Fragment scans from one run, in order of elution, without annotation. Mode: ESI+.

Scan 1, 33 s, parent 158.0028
large (25-100%): 97.0077 106.9920 125.0026
medium (5-25%): 78.9972
small (0-5%): 102.0220 130.0169 148.0177 158.0029

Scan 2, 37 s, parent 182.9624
large (25-100%): 80.9481 117.9905 118.9914 136.0011 137.0021
medium (5-25%): 100.9807 124.8973 142.0077 160.0185
small (0-5%): 99.9799 131.9740 141.9215 148.0599 149.0083 159.0172 159.9320 164.9208 166.0706

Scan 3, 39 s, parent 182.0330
large (25-100%): 117.9905 136.0011
medium (5-25%): 99.9799 141.0064 159.0172
small (0-5%): 136.0758 164.0706

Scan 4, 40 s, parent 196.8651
large (25-100%): 80.9481
medium (5-25%): 179.0810
small (0-5%): 82.9451 128.0189 151.0860 152.0698 153.0663 179.0456 179.1183

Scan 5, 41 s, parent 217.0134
large (25-100%): 82.9451 163.9863 181.9969 193.9968 212.0075
medium (5-25%): 80.9481 82.0140 100.0244 114.0400 118.0350 156.9543 161.9398 170.9809 179.9506 185.0422 188.9913
small (0-5%): 158.9807 217.0132

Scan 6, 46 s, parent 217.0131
large (25-100%): 163.9863 181.9969 193.9968 212.0075
medium (5-25%): 100.0244 161.9399 170.9806 179.9509 188.9913 193.8899
small (0-5%): 82.0140 82.9451 114.0403 118.0349 140.9702 158.9812 187.0026 217.0123

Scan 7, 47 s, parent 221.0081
large (25-100%): 100.0244 179.9812 197.9918
medium (5-25%): 82.0139 118.0349 202.9970
small (0-5%): 113.0186 120.8785 161.9696 174.9378 192.9483 203.0463 221.0078

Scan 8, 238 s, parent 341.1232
large (25-100%): 189.0907 217.0858 231.1019 247.0284 259.0966 275.0236 277.1079 295.1188 305.1027 323.1140 324.1462 341.1208
medium (5-25%): 175.0751 203.1068 249.1104 259.1323 305.1391 323.1532

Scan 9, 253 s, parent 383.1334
large (25-100%): 231.1010 245.1169 259.0958 273.1123 301.1073 301.1438 319.1190 337.1290 347.1132 347.1504 365.1198 365.1699 383.1285
medium (5-25%): 189.0908 213.0912 215.1067 291.1234 366.1624

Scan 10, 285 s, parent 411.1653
large (25-100%): 201.0914 215.1066 227.1077 241.1239 255.1027 259.1347 287.1280 301.1436 329.1383 333.1347 347.1161 347.1500 357.1310 365.1613 375.1457 393.1573 394.1518 411.1678

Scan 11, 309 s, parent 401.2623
large (25-100%): 83.0493 89.0598 125.0597 133.0860 135.0804 147.0804 189.0910 203.1065 231.1018 259.0967 301.1440 323.1116 338.1289 348.1518 366.1212 366.1656 384.0636 384.1762

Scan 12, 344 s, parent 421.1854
large (25-100%): 403.1809 421.1885
medium (5-25%): 109.0647 135.0805 173.0959 225.1283 241.1226 269.1520 283.1330 297.1488 311.1646 325.1438 339.1595 343.1592 357.1699 375.1836 385.1665 403.1373

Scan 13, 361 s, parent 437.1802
large (25-100%): 437.1849
medium (5-25%): 83.0493 95.0489 109.0647 145.1014 157.1015 173.0960 225.1283 267.1378 313.1439 327.1591 341.1386 359.1496 373.1677 391.1753 401.1538 405.1578 419.1711

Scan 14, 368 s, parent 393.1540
large (25-100%): 393.1521
medium (5-25%): 227.1068 241.1224 269.0905 269.1179 283.1328 297.1486 301.1447 311.1643 315.1230 329.1397 329.1747 347.1476 357.1330 357.1699 361.1308 375.1429 375.1812

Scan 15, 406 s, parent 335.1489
large (25-100%): 335.1470
medium (5-25%): 159.1169 171.1167 183.1170 215.1072 229.1225 243.1381 257.1167 257.1539 271.1332 271.1691 275.1278 289.1435 289.1793 299.1276 299.1642 317.1385 317.1749

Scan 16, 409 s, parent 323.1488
large (25-100%): 245.1174 305.1380 323.1470
medium (5-25%): 157.1012 161.0963 171.1169 189.0907 199.1118 203.1065 217.1223 231.1384 249.1119 259.1329 259.1691 263.1289 277.1432 287.1642 305.1743

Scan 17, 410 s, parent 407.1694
large (25-100%): 407.1676
medium (5-25%): 107.0856 109.0649 135.0804 161.0962 241.1222 269.1185 283.1327 315.1590 329.1378 343.1533 343.1904 361.1629 371.1453 371.1875 375.1401 389.1533 389.2033

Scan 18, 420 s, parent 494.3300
large (25-100%): 441.1839 459.1982 494.3310
medium (5-25%): 81.0701 95.0493 95.0855 107.0856 109.0647 119.0855 123.0806 135.0804 145.1012 161.0959 173.0963 199.1117 413.1958 445.1883 477.2188

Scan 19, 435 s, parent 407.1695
large (25-100%): 407.1676
medium (5-25%): 107.0857 119.0860 145.1012 171.1170 199.1124 203.1057 311.1639 329.1434 329.1706 343.1542 343.1912 361.1615 371.1471 371.1861 375.1404 389.1512 389.2022

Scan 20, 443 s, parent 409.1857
large (25-100%): 409.1903
medium (5-25%): 93.0700 95.0858 107.0856 109.0649 119.0856 123.0804 131.0852 173.0957 225.1286 243.1377 274.1887 285.1486 313.1436 331.1537 348.2248 373.1625 391.1739

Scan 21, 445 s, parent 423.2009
large (25-100%): 83.0495 107.0857 109.0648 123.0806 133.1010 161.0967 203.1066 285.1496 327.1590 331.1549 341.1745 345.1697 359.1857 373.1658 387.1776 388.1840 391.1351 405.1927

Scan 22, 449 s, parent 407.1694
large (25-100%): 407.1677
medium (5-25%): 95.0856 107.0859 109.0650 121.1018 133.1010 157.1013 161.0963 171.1169 269.1532 283.1331 311.1650 329.1377 343.1906 371.1860 375.1418 389.1529 389.2001

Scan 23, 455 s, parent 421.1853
large (25-100%): 421.1831
medium (5-25%): 95.0855 105.0703 109.0648 123.0805 133.1011 161.0965 171.1166 173.0959 177.0910 297.1480 343.1539 357.1713 357.2072 377.1540 385.2028 389.1569 403.1695

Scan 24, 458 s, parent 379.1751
large (25-100%): 379.1728
medium (5-25%): 107.0858 119.0859 123.0805 145.1006 159.1170 161.0965 265.0818 269.1536 283.1331 301.1434 315.1592 333.1703 343.1540 347.1487 361.1628 361.2025 362.1632

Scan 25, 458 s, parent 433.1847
large (25-100%): 433.1837
medium (5-25%): 93.0699 107.0855 109.0649 119.0856 123.0805 135.0801 145.1012 149.0962 397.2020 401.1568 415.1732 415.2210
small (0-5%): 95.0855 105.0699 187.1117 271.1328 295.1693

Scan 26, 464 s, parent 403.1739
large (25-100%): 403.1729
medium (5-25%): 107.0855 109.0649 123.0807 135.0805 173.0963 357.1685 359.1829 385.1614 385.2047
small (0-5%): 93.0700 95.0857 121.1011 159.1170 325.1444 325.1802 339.1948 371.1480

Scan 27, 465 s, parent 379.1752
large (25-100%): 379.1728
medium (5-25%): 109.0647 157.1013 159.1171 177.0909 199.1120 213.1275 255.1377 283.1331 287.1644 301.1430 315.1599 319.1534 333.1710 343.1540 347.1488 361.1636 361.2000

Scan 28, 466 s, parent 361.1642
large (25-100%): 361.1624
medium (5-25%): 107.0856 119.0855 123.0806 157.1010 161.0963 172.1336 209.1329 255.1387 269.1530 283.1332 297.1485 297.1847 301.1436 315.1588 325.1797 343.1540 343.1909

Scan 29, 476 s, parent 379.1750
large (25-100%): 379.1729
medium (5-25%): 81.0701 121.1014 123.0807 133.1013 151.0752 187.1122 213.1282 255.1385 273.1482 283.1692 301.1436 315.1591 319.1536 333.1703 347.1480 361.1610 361.2039

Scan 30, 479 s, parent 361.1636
large (25-100%): 361.1620
medium (5-25%): 93.0699 145.1007 157.1012 213.1283 241.1217 255.1370 283.1324 283.1688 297.1484 301.1435 315.1593 329.1376 343.1536 343.1901
small (0-5%): 183.1166 301.1793 325.1783

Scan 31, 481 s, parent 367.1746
large (25-100%): 93.0697 107.0859 109.0649 109.1013 123.0418 123.0804 145.1015 173.0966 189.1276 229.1231 237.1094 243.1381 247.1328 271.1342 303.1587 321.1688 332.1937 349.2030

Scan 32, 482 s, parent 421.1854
large (25-100%): 421.1818
medium (5-25%): 95.0854 97.0646 107.0854 113.0596 119.0853 121.1016 123.0804 131.0855 147.0804 157.1009 173.0957 175.1111 357.2065 385.2049 389.1577 403.1721 403.2103

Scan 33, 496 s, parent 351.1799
large (25-100%): 273.1485 287.1644 293.1373 319.1533 333.1696 351.1826
medium (5-25%): 123.0804 133.1014 145.1013 157.1013 159.1171 231.1375 245.1538 259.1337 259.1694 277.1605 301.1434 333.2057

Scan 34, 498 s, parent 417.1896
large (25-100%): 417.1885
medium (5-25%): 95.0856 107.0856 109.0648 109.1014 121.1012 123.0805 133.1014 135.0802 145.1012 147.0805 157.1012 161.0960 171.1163 175.1118 385.1630 399.1761 399.2190

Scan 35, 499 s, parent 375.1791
large (25-100%): 375.1778
medium (5-25%): 81.0700 93.0700 95.0856 97.0647 105.0699 107.0855 109.0643 119.0856 135.0802 229.1227 297.1485 311.1644 315.1592 329.1748 343.1418 357.1688 357.2065

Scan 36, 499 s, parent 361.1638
large (25-100%): 361.1623
medium (5-25%): 95.0857 107.0856 119.0856 133.1008 171.1163 173.0963 255.1382 269.1536 283.1691 297.1849 301.1430 315.1590 315.1961 325.1800 329.1411 343.1526 343.1907

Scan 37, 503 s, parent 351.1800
large (25-100%): 273.1489 293.1361 333.1696 351.1782
medium (5-25%): 95.0854 119.0856 121.1012 123.0808 149.0962 161.1331 231.1389 255.1387 259.1328 287.1641 291.1588 305.1753 315.1584 319.1538

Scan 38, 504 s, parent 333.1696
large (25-100%): 333.1674
medium (5-25%): 95.0858 107.0857 125.0965 145.1010 159.1168 171.1167 173.0961 199.1110 213.1272 227.1435 255.1382 269.1536 273.1490 287.1639 297.1855 315.1588 315.1959

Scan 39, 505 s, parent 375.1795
large (25-100%): 375.1780
medium (5-25%): 93.0699 107.0856 119.0857 121.1012 135.0805 145.1015 171.1173 247.1311 297.1487 311.1640 315.1585 329.1748 339.1575 339.1961 343.1539 357.1685 357.2069

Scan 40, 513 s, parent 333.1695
large (25-100%): 315.1588 315.1959 333.1672
medium (5-25%): 95.0855 107.0856 119.0859 123.0805 157.1014 173.0961 213.1284 227.1431 255.1378 269.1544 273.1485 287.1640 297.1483 297.1849 301.1440

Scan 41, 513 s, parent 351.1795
large (25-100%): 293.1365 351.1828
medium (5-25%): 93.0700 95.0493 107.0857 119.0856 121.1015 123.0807 149.0959 217.1222 245.1545 273.1480 287.1635 301.1432 315.1585 319.1538 333.1695 333.2064

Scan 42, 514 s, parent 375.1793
large (25-100%): 375.1778
medium (5-25%): 95.0855 107.0856 119.0858 123.0803 145.1011 157.1013 171.1166 237.1276 255.1385 269.1537 297.1481 329.1743 331.1895 339.1960 343.1539 357.1690 357.2025

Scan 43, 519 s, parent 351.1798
large (25-100%): 293.1361 333.1691 351.1779
medium (5-25%): 107.0854 109.0650 119.0855 121.1010 123.0421 123.0808 133.1011 185.1323 231.1387 245.1530 273.1482 287.1637 291.1581 301.1429 319.1534

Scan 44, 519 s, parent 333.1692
large (25-100%): 333.1674
medium (5-25%): 95.0855 107.0854 109.0645 157.1013 171.1169 209.1331 213.1270 227.1429 255.1376 269.1539 273.1483 287.1643 287.2002 297.1853 301.1434 315.1588 315.1957

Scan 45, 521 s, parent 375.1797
large (25-100%): 375.1778
medium (5-25%): 95.0855 97.0649 107.0856 119.0856 123.0805 133.1014 145.1013 157.1011 159.1172 269.1547 297.1489 329.1742 343.1531 357.1680 357.2064
small (0-5%): 109.0647 311.2003

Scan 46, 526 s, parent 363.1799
large (25-100%): 363.1780
medium (5-25%): 91.0543 95.0490 95.0854 119.0857 123.0808 133.1013 159.1176 161.0960 243.1373 285.1487 303.1592 314.2585 317.1742 327.1583 331.1532 345.1687 345.2063

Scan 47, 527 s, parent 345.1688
large (25-100%): 345.1671
medium (5-25%): 97.0647 109.0648 123.0416 123.0803 133.1011 137.0582 159.1168 175.1113 189.0909 197.0785 253.1589 281.1536 285.1478 299.1637 313.1430 327.1591 327.1957

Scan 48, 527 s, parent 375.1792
large (25-100%): 375.1776
medium (5-25%): 81.0700 93.0700 95.0858 97.0647 107.0856 109.0648 119.0856 121.1012 123.0804 135.0804 157.1013 269.1539 297.1483 311.1642 343.1540 357.1689 357.2066

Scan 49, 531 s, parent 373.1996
large (25-100%): 373.1996
medium (5-25%): 95.0491 95.0854 107.0856 109.0647 119.0856 121.1011 123.0803 133.1014 145.1011 195.1165 295.1695 313.1437 313.1799 327.1947 341.1761 355.1507 355.1902

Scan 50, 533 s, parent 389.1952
large (25-100%): 389.1936
medium (5-25%): 95.0493 97.0648 109.0647 109.1011 119.0855 123.0805 145.1015 159.1168 171.1165 283.1696 297.1851 311.1640 329.1747 353.1740 357.1674 371.1828 371.2250

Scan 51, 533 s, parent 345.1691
large (25-100%): 345.1674
medium (5-25%): 81.0700 95.0855 97.0649 109.1012 119.0855 121.1012 123.0417 137.0578 197.0784 225.1273 239.1423 267.1378 285.1482 299.1639 313.1426 327.1582 327.1952

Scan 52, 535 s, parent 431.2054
large (25-100%): 431.2065
medium (5-25%): 90.9769 93.0701 95.0858 97.0651 107.0859 109.0650 109.1012 119.0861 123.0417 123.0806 137.0583 189.0914 197.0793 209.0798 211.1130 395.2256 413.1938

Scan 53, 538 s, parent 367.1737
large (25-100%): 95.0491 95.0856 97.0650 99.0442 107.0854 109.1010 119.0858 121.0641 123.0418 123.0807 137.0577 145.1012 157.1012 159.1170 161.0962 179.0682 229.1215 237.1092

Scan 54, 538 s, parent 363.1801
large (25-100%): 363.1773
medium (5-25%): 81.0701 90.9767 93.0698 95.0856 107.0855 109.1012 119.0858 123.0804 135.0810 161.0964 257.1559 285.1483 299.1645 317.1739 331.1529 345.1689 345.2007

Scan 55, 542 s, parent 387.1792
large (25-100%): 387.1776
medium (5-25%): 95.0856 107.0856 109.0651 119.0853 121.1012 123.0422 123.0805 135.0804 145.1008 295.1702 309.1838 355.1519 369.1673 369.2075
small (0-5%): 97.0649 137.0586 147.0803

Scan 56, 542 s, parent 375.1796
large (25-100%): 375.1776
medium (5-25%): 97.0647 107.0855 119.0855 121.1012 123.0806 133.1011 161.0959 171.1168 173.0964 187.0752 283.1685 297.1478 301.1043 329.1740 343.1536 357.1698 357.2032

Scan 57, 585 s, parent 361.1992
large (25-100%): 361.1986
small (0-5%): 81.0700 93.0698 95.0854 99.0440 105.0699 107.0854 109.0646 119.0855 121.1012 123.0807 133.1010 234.1248 283.1693 301.1788 311.1642 329.1741 343.1903

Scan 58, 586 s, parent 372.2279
large (25-100%): 336.2512
medium (5-25%): 194.1152
small (0-5%): 318.2407

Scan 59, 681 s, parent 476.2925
large (25-100%): 291.0781 347.1408 403.2034 459.2659

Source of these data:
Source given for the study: environmental samples
Mass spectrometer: Q Exactive
Material: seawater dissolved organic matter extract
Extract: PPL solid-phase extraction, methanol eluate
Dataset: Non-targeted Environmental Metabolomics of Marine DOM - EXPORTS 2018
